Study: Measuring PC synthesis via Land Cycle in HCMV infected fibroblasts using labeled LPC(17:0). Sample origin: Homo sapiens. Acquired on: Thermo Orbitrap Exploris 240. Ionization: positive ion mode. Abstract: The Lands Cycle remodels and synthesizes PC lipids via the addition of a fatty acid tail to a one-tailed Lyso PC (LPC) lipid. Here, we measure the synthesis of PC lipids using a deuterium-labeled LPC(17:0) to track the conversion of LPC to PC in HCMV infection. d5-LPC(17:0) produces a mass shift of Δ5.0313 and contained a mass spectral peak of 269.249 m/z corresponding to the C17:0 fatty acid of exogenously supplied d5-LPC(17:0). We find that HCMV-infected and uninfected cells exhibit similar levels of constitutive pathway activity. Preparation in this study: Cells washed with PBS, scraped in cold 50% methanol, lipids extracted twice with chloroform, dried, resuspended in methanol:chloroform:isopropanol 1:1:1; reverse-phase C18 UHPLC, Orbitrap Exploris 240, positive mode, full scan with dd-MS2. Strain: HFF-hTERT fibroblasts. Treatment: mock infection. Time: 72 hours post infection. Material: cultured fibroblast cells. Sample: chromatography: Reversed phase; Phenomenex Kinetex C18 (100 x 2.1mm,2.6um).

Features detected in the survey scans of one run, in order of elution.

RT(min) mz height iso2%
12.95 885.7870 4.3e5 24
12.95 950.9109 2.6e5 -
12.95 922.8786 1.8e5 -
12.95 901.7614 1.0e5 -
12.97 900.8359 7.3e4 -
12.97 984.9293 6.1e4 -
12.98 944.8632 2.8e5 -
12.98 1029.9606 1.1e5 -
12.98 1350.1021 6.2e4 -
12.98 577.5553 5.0e4 -
12.99 1431.2524 6.1e4 -
12.99 889.8399 5.5e4 -
12.99 355.0699 4.4e4 -
13.01 855.7764 2.9e5 20
13.01 911.8780 9.2e4 -
13.02 1347.1594 1.5e5 40
13.02 920.8988 1.3e5 -
13.02 995.9724 7.6e4 -
13.02 949.8185 6.7e4 -
13.02 871.7528 5.7e4 -
13.02 917.8355 4.8e4 -
13.02 349.2588 4.6e4 -
13.02 1352.1150 4.5e4 -
13.04 911.8026 3.9e5 22
13.04 976.9257 2.3e5 -
13.04 748.6959 2.1e5 -
13.04 832.7897 1.7e5 -
13.04 948.8949 1.7e5 -
13.04 1028.9570 1.3e5 -
13.04 753.6513 1.2e5 -
13.04 927.7763 7.8e4 -
13.04 888.8365 6.7e4 -
13.04 892.8675 6.1e4 -
13.04 893.8711 5.9e4 -
13.06 1017.7868 6.9e4 -
13.06 1066.9728 5.4e4 -
13.08 972.9302 7.1e4 -
13.08 938.8982 6.1e4 -
13.09 876.8366 1.6e5 -
13.09 960.9300 1.6e5 28
